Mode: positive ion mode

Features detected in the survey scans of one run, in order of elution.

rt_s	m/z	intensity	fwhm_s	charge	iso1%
176	115.969	1.2e1	11	-	-
178	430.195	1.7e1	3	-	-
179	186.960	3.0e1	6	-	-
179	358.195	1.4e1	6	-	-
179	111.516	3.0e0	3	-	-
180	171.985	9.0e0	8	-	-
180	229.163	2.2e1	4	-	-
180	102.008	4.1e0	4	-	-
180	167.078	4.1e0	2	-	-
181	117.936	9.1e0	6	-	-
181	112.021	1.3e1	4	-	-
182	111.983	1.1e1	5	-	-
182	213.131	3.0e0	5	-	-
182	436.199	3.0e0	5	-	-
182	107.071	3.0e0	4	-	-
183	115.964	1.2e1	9	-	-
183	136.055	5.1e0	4	-	-
184	432.247	7.3e0	4	-	-
185	133.074	3.0e0	4	-	-
185	385.026	3.0e0	4	-	-
185	113.016	4.1e0	4	-	-
186	102.096	9.1e0	3	-	-
186	130.010	4.1e0	4	-	-
186	166.092	4.1e0	3	-	-
187	150.062	4.1e0	3	-	-
187	104.108	3.0e0	4	-	-
188	100.515	9.2e0	4	-	-
188	348.182	9.1e0	4	-	-
188	110.020	1.1e1	7	-	-
189	169.983	1.0e1	2	-	-
189	131.972	4.1e0	4	-	-
190	186.963	3.9e1	5	-	-
190	115.967	1.4e1	4	-	-
191	223.113	2.4e1	4	-	-
192	159.093	1.8e1	2	-	-
192	531.289	4.6e0	4	-	-
193	427.066	2.9e1	2	-	-
193	154.998	1.3e1	5	-	-
193	309.188	1.2e1	4	-	-
193	112.015	1.2e1	6	-	-
194	267.141	3.0e1	3	-	-
194	231.053	1.4e1	3	-	-
195	112.019	1.5e1	9	-	-
195	110.016	1.3e1	4	-	-
195	482.133	2.3e1	3	-	-
195	158.004	2.0e1	6	-	-
195	145.940	1.4e1	5	-	-
196	112.963	9.1e0	6	-	-
199	277.118	2.5e1	3	-	-
199	111.021	3.5e1	28	-	-
199	213.077	1.0e1	3	-	-
200	171.071	2.3e1	3	-	-
200	383.099	2.2e1	3	-	-
201	115.968	1.1e1	3	-	-
201	112.959	8.1e0	4	-	-
201	227.169	2.4e1	3	-	-
201	158.008	1.3e1	3	-	-
202	186.960	3.0e1	4	-	-
202	100.505	9.1e0	4	-	-
202	448.199	5.1e0	4	-	-
203	346.234	2.2e1	2	-	-
204	385.114	3.3e0	5	-	-
205	186.962	4.1e1	9	-	-
205	139.991	7.1e0	7	-	-
207	147.049	1.4e1	3	-	-
207	114.970	1.4e1	2	-	-
207	115.965	1.0e1	8	-	-
208	128.955	4.5e1	28	-	-
208	788.237	4.3e1	2	-	-
208	159.965	1.4e1	4	-	-
208	202.959	9.1e0	4	-	-
208	139.025	5.1e0	5	-	-
208	110.021	1.2e1	12	-	-
209	227.170	6.3e0	6	-	-
209	112.955	6.2e0	6	-	-
210	111.985	1.9e1	11	-	-
210	182.982	9.6e0	3	-	-
210	757.181	4.1e0	4	-	-
211	171.997	1.0e1	4	-	-
212	155.001	1.3e1	5	-	-
212	457.116	4.4e1	6	-	-
212	169.983	1.0e1	4	-	-
212	100.508	9.1e0	9	-	-
212	155.007	7.3e0	4	-	-
213	177.051	4.1e0	4	-	-
214	147.049	2.3e1	3	-	-
215	377.190	1.5e1	5	-	-
215	582.150	4.3e1	4	-	-
215	437.179	2.2e1	10	-	-
215	289.121	5.1e0	3	-	-
216	693.084	2.4e1	5	-	-
217	171.992	1.0e1	8	-	-
217	130.966	4.5e1	10	-	-
217	158.005	1.9e1	3	-	-
218	130.162	3.6e1	4	-	-
218	583.148	1.4e1	4	-	-
218	115.969	1.3e1	4	-	-
218	143.951	7.1e0	5	-	-
219	111.018	3.2e1	22	-	-
219	169.981	1.3e1	3	-	-
219	597.182	5.1e0	5	-	-
220	112.018	1.6e1	8	-	-
220	114.973	1.4e1	5	-	-
220	110.018	1.1e1	7	-	-
221	452.172	3.9e1	3	-	-
221	221.076	3.4e1	3	-	-
221	302.219	6.1e0	4	-	-
222	126.961	7.1e0	5	-	-
223	743.215	4.4e1	2	-	-
223	117.936	6.1e0	4	-	-
225	158.008	1.5e1	6	-	-
225	140.989	8.1e0	4	-	-
225	156.968	7.1e0	4	-	-
225	443.110	5.2e0	5	-	-
226	245.186	2.0e1	3	-	-
226	110.018	1.1e1	9	-	-
226	159.107	1.1e1	3	-	-
226	100.507	9.1e0	3	-	-
227	597.150	4.7e1	4	-	-
227	452.174	3.3e1	4	-	-
227	598.143	1.9e1	4	-	-
227	599.131	1.7e1	4	-	-
228	1794.361	4.6e1	4	-	-
228	1774.430	1.9e1	2	-	-
228	986.290	5.1e0	4	-	-
228	608.619	4.3e1	4	-	-
228	338.551	3.6e1	4	-	-
228	339.057	1.4e1	2	-	-
228	338.050	1.1e1	3	-	-
228	339.550	9.1e0	4	-	-
229	609.610	2.2e1	4	-	-
229	574.058	4.1e0	4	-	-
230	585.146	4.1e1	4	-	-
230	604.132	2.3e1	5	-	-
230	207.063	2.0e1	3	-	-
230	606.573	1.1e1	3	-	-
230	349.137	1.0e1	3	-	-
230	1505.769	8.1e0	4	-	-
230	1248.218	6.1e0	4	-	-
231	139.991	4.2e0	4	-	-
231	130.012	4.1e0	6	-	-
232	567.177	2.8e1	5	-	-
232	145.930	7.1e0	5	-	-
232	570.283	4.1e0	4	-	-
232	158.007	1.5e1	4	-	-
233	773.219	4.6e1	3	-	-
234	151.117	1.1e1	3	-	-
234	668.098	2.1e1	4	-	-
234	620.085	9.1e0	4	-	-
235	614.936	4.7e1	3	-	-
235	1278.239	3.5e1	3	-	-
235	524.173	1.9e1	3	-	-
236	627.159	4.7e1	4	-	-
236	447.100	3.6e1	4	-	-
236	616.902	2.2e1	4	-	-
236	545.045	3.2e1	3	-	-
237	644.165	4.5e1	4	-	-
237	711.076	8.1e0	3	-	-
237	333.042	3.7e1	5	-	-
238	728.209	3.2e1	3	-	-
239	334.144	1.4e1	3	-	-
240	110.018	8.1e0	8	-	-
240	113.967	4.3e1	8	-	-
240	186.957	2.9e1	4	-	-
240	726.023	1.1e1	3	-	-
240	100.508	9.0e0	3	-	-
240	171.991	5.1e0	4	-	-
241	443.150	2.4e1	4	-	-
241	115.965	1.4e1	5	-	-
241	145.944	1.2e1	4	-	-
241	158.008	1.6e1	5	-	-
243	664.073	4.3e1	4	-	-
243	184.981	6.1e0	4	-	-
243	591.609	4.0e1	2	-	-
243	565.390	2.4e1	4	-	-
244	1167.277	1.2e1	4	-	-
244	567.351	4.3e1	4	-	-
244	732.070	2.6e1	3	-	-
244	597.158	1.5e1	4	-	-
244	100.511	5.1e0	5	-	-
245	1520.303	4.6e1	4	-	-
245	788.233	3.7e1	3	-	-
245	259.208	3.2e1	3	-	-
245	436.017	1.9e1	4	-	-
245	438.985	1.3e1	4	-	-
245	954.171	1.1e1	4	-	-
246	708.083	1.0e1	4	-	-
246	1631.314	1.8e1	3	-	-
247	481.093	3.3e1	4	-	-
247	1067.164	2.9e1	3	-	-
247	841.091	1.5e1	3	-	-
247	151.041	3.6e1	3	-	-
248	139.991	5.1e0	5	-	-
249	777.213	3.1e1	3	-	-
249	787.175	3.8e1	2	-	-
250	303.145	2.6e1	2	-	-
251	130.970	4.4e1	4	-	-
251	155.073	1.4e1	3	-	-
251	700.384	1.7e1	2	-	-
251	579.170	1.1e1	3	-	-
